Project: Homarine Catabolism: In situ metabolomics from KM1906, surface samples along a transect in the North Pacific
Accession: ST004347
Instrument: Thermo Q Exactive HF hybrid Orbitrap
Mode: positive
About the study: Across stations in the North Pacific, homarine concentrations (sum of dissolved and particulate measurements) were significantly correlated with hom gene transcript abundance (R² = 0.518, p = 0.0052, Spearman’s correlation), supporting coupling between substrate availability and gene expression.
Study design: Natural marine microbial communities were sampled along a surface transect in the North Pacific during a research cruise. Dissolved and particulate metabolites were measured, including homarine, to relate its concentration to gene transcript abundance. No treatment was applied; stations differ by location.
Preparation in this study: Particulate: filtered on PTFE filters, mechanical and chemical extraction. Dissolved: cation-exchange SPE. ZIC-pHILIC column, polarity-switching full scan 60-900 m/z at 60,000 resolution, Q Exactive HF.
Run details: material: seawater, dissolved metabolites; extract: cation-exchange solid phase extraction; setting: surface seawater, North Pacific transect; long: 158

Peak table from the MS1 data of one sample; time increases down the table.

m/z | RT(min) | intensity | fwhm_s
223.096 | 17.29 | 5.3e4 | 524
107.967 | 17.29 | 1.6e4 | 31
125.096 | 17.31 | 1.6e4 | 50
418.895 | 17.31 | 1.5e4 | 31
318.939 | 17.32 | 4.0e4 | 97
398.913 | 17.32 | 2.9e4 | 65
322.910 | 17.36 | 9.0e4 | 183
141.091 | 17.36 | 1.7e4 | 22
335.978 | 17.36 | 1.5e4 | 37
399.891 | 17.39 | 6.7e4 | 100
234.918 | 17.39 | 5.1e4 | 47
381.881 | 17.39 | 1.9e4 | 69
268.893 | 17.40 | 2.4e4 | 32
124.042 | 17.42 | 2.2e4 | 19
120.972 | 17.43 | 2.5e4 | 49
356.881 | 17.43 | 2.0e4 | 55
419.992 | 17.43 | 1.6e4 | 18
351.938 | 17.45 | 2.0e4 | 39
208.935 | 17.45 | 1.5e4 | 40
338.870 | 17.45 | 1.5e4 | 41
202.922 | 17.46 | 7.8e4 | 69
227.249 | 17.46 | 1.5e4 | 18
151.097 | 17.48 | 1.7e4 | 67
218.936 | 17.50 | 4.5e4 | 70
304.937 | 17.50 | 1.5e4 | 9
96.958 | 17.51 | 5.6e4 | 92
203.956 | 17.51 | 5.6e4 | 56
75.094 | 17.51 | 1.6e4 | 5
321.914 | 17.53 | 3.2e4 | 99
404.859 | 17.56 | 2.2e4 | 48
506.853 | 17.56 | 1.5e4 | 33
168.946 | 17.57 | 6.6e4 | 50
106.972 | 17.57 | 2.1e4 | 28
128.093 | 17.57 | 1.6e4 | 17
421.873 | 17.57 | 1.6e4 | 28
127.075 | 17.57 | 1.5e4 | 92
188.128 | 17.59 | 1.8e4 | 149
220.925 | 17.61 | 3.2e4 | 47
186.944 | 17.61 | 2.8e4 | 41
165.068 | 17.61 | 1.8e4 | 9
278.903 | 17.62 | 5.7e4 | 56
478.866 | 17.62 | 4.5e4 | 79
294.952 | 17.62 | 3.3e4 | 59
300.885 | 17.62 | 2.7e4 | 34
479.863 | 17.62 | 2.4e4 | 59
94.046 | 17.62 | 1.7e4 | 6
125.096 | 17.62 | 1.6e4 | 11
375.938 | 17.64 | 2.9e4 | 36
502.881 | 17.64 | 2.3e4 | 8
452.881 | 17.64 | 2.1e4 | 41
374.904 | 17.64 | 1.9e4 | 26
297.960 | 17.64 | 1.6e4 | 22
162.929 | 17.65 | 9.2e4 | 74
142.948 | 17.65 | 4.0e4 | 65
122.007 | 17.65 | 3.7e4 | 65
197.017 | 17.65 | 1.7e4 | 27
169.086 | 17.67 | 1.5e4 | 19
164.921 | 17.68 | 2.6e4 | 73
124.041 | 17.68 | 2.2e4 | 16
240.918 | 17.70 | 2.2e4 | 56
416.374 | 17.72 | 1.6e4 | 64
356.280 | 17.72 | 1.5e4 | 7
198.185 | 17.73 | 2.2e4 | 82
127.087 | 17.73 | 1.5e4 | 11
88.022 | 17.73 | 1.5e4 | 10
198.149 | 17.75 | 2.0e4 | 215
169.122 | 17.75 | 1.8e4 | 189
86.097 | 17.75 | 1.5e4 | 10
562.810 | 17.76 | 2.9e4 | 24
662.769 | 17.76 | 2.0e4 | 23
115.076 | 17.78 | 1.7e4 | 42
113.060 | 17.78 | 1.6e4 | 33
229.199 | 17.78 | 1.5e4 | 27
227.253 | 17.79 | 1.7e4 | 27
213.077 | 17.79 | 1.7e4 | 27
195.088 | 17.79 | 1.6e4 | 27
174.113 | 17.79 | 1.5e4 | 55
264.893 | 17.81 | 3.6e4 | 17
384.830 | 17.81 | 2.7e4 | 21
640.787 | 17.81 | 2.6e4 | 10
278.862 | 17.82 | 6.3e4 | 17
591.809 | 17.82 | 1.5e4 | 11
319.880 | 17.84 | 4.1e4 | 16
298.959 | 17.84 | 3.4e4 | 11
520.356 | 17.84 | 3.2e4 | 22
602.747 | 17.84 | 2.7e4 | 15
125.091 | 17.84 | 2.2e4 | 18
544.799 | 17.84 | 2.2e4 | 27
302.991 | 17.84 | 2.0e4 | 18
423.915 | 17.84 | 1.9e4 | 17
178.123 | 17.84 | 1.9e4 | 71
340.268 | 17.84 | 1.8e4 | 171
125.096 | 17.84 | 1.6e4 | 9
531.885 | 17.84 | 1.6e4 | 11
285.964 | 17.86 | 7.0e4 | 19
244.191 | 17.86 | 5.2e4 | 489
754.758 | 17.86 | 4.4e4 | 9
535.781 | 17.86 | 3.8e4 | 9
569.827 | 17.86 | 3.3e4 | 14
516.864 | 17.86 | 3.2e4 | 13
592.836 | 17.86 | 2.9e4 | 10
322.826 | 17.86 | 2.7e4 | 23
366.911 | 17.86 | 2.6e4 | 18
352.937 | 17.86 | 2.4e4 | 17
522.817 | 17.86 | 1.9e4 | 21
808.633 | 17.86 | 1.9e4 | 13
574.826 | 17.86 | 1.8e4 | 10
776.740 | 17.87 | 7.3e4 | 9
793.766 | 17.87 | 5.9e4 | 7
781.695 | 17.87 | 5.4e4 | 10
771.784 | 17.87 | 4.7e4 | 6
547.846 | 17.87 | 4.6e4 | 12
788.811 | 17.87 | 3.3e4 | 8
540.742 | 17.87 | 2.9e4 | 14
759.713 | 17.87 | 2.3e4 | 9
337.890 | 17.87 | 1.8e4 | 18
536.841 | 17.89 | 9.2e4 | 11
347.879 | 17.89 | 6.8e4 | 20
279.159 | 17.89 | 6.5e4 | 598
382.889 | 17.89 | 6.1e4 | 17
542.890 | 17.89 | 4.8e4 | 12
597.792 | 17.89 | 4.6e4 | 11
341.862 | 17.89 | 4.0e4 | 19
344.929 | 17.89 | 3.7e4 | 15
803.676 | 17.89 | 2.9e4 | 11
521.819 | 17.89 | 2.5e4 | 11
400.900 | 17.89 | 2.0e4 | 15
439.884 | 17.89 | 2.0e4 | 17
603.743 | 17.89 | 1.9e4 | 15
579.781 | 17.89 | 1.9e4 | 10
107.086 | 17.89 | 1.8e4 | 35
495.849 | 17.89 | 1.8e4 | 20
185.117 | 17.89 | 1.6e4 | 67
786.650 | 17.89 | 1.6e4 | 9
347.867 | 17.89 | 1.5e4 | 16
125.071 | 17.90 | 9.0e4 | 296
502.787 | 17.90 | 8.2e4 | 10
568.734 | 17.90 | 5.5e4 | 15
798.721 | 17.90 | 5.2e4 | 10
363.844 | 17.90 | 2.7e4 | 21
624.729 | 17.90 | 2.6e4 | 11
576.805 | 17.90 | 2.5e4 | 9
517.862 | 17.90 | 2.4e4 | 20
581.761 | 17.90 | 2.2e4 | 13
369.861 | 17.90 | 2.1e4 | 22
357.892 | 17.90 | 2.1e4 | 20
590.716 | 17.90 | 2.0e4 | 14
123.117 | 17.90 | 1.8e4 | 31
286.874 | 17.90 | 1.7e4 | 19
258.930 | 17.92 | 2.3e4 | 12
325.885 | 17.92 | 2.2e4 | 25
159.065 | 17.92 | 1.8e4 | 31
303.903 | 17.93 | 2.1e4 | 28
562.720 | 17.93 | 2.1e4 | 13
103.051 | 17.93 | 1.6e4 | 8
362.848 | 17.95 | 8.8e4 | 21
300.844 | 17.95 | 5.9e4 | 20
584.792 | 17.95 | 2.9e4 | 12
539.844 | 17.95 | 2.3e4 | 18
381.854 | 17.95 | 2.2e4 | 21
484.832 | 17.95 | 1.8e4 | 10
403.874 | 17.95 | 1.6e4 | 12
328.834 | 17.97 | 6.8e4 | 23
462.147 | 17.97 | 2.0e4 | 38
166.050 | 17.97 | 1.6e4 | 60
99.067 | 17.97 | 1.5e4 | 73
140.143 | 17.98 | 1.5e4 | 12
447.347 | 18.00 | 1.6e4 | 16
480.818 | 18.01 | 2.0e4 | 22
195.122 | 18.01 | 1.7e4 | 37
240.142 | 18.01 | 1.6e4 | 13
202.144 | 18.01 | 1.6e4 | 9
384.403 | 18.03 | 1.7e4 | 72
124.041 | 18.04 | 2.5e4 | 24
476.891 | 18.04 | 1.8e4 | 59
105.034 | 18.04 | 1.7e4 | 68
102.034 | 18.04 | 1.5e4 | 19
216.160 | 18.06 | 1.6e4 | 63
128.082 | 18.07 | 1.7e4 | 64
211.097 | 18.07 | 1.5e4 | 27
504.861 | 18.09 | 1.9e4 | 10
212.212 | 18.09 | 1.8e4 | 23
578.869 | 18.09 | 1.7e4 | 9
482.837 | 18.09 | 1.7e4 | 9
416.374 | 18.09 | 1.5e4 | 35
474.894 | 18.11 | 6.1e4 | 166
362.929 | 18.14 | 1.9e4 | 51
124.040 | 18.15 | 2.1e4 | 18
300.928 | 18.15 | 2.1e4 | 47
266.915 | 18.15 | 1.7e4 | 46
137.057 | 18.19 | 6.8e4 | 6
70.041 | 18.19 | 3.6e4 | 14
100.051 | 18.19 | 1.9e4 | 69
106.066 | 18.19 | 1.9e4 | 21
86.097 | 18.19 | 1.9e4 | 21
110.060 | 18.19 | 1.6e4 | 35
97.040 | 18.20 | 8.3e4 | 14
96.056 | 18.20 | 6.2e4 | 18
120.056 | 18.20 | 6.2e4 | 15
85.051 | 18.20 | 6.2e4 | 9
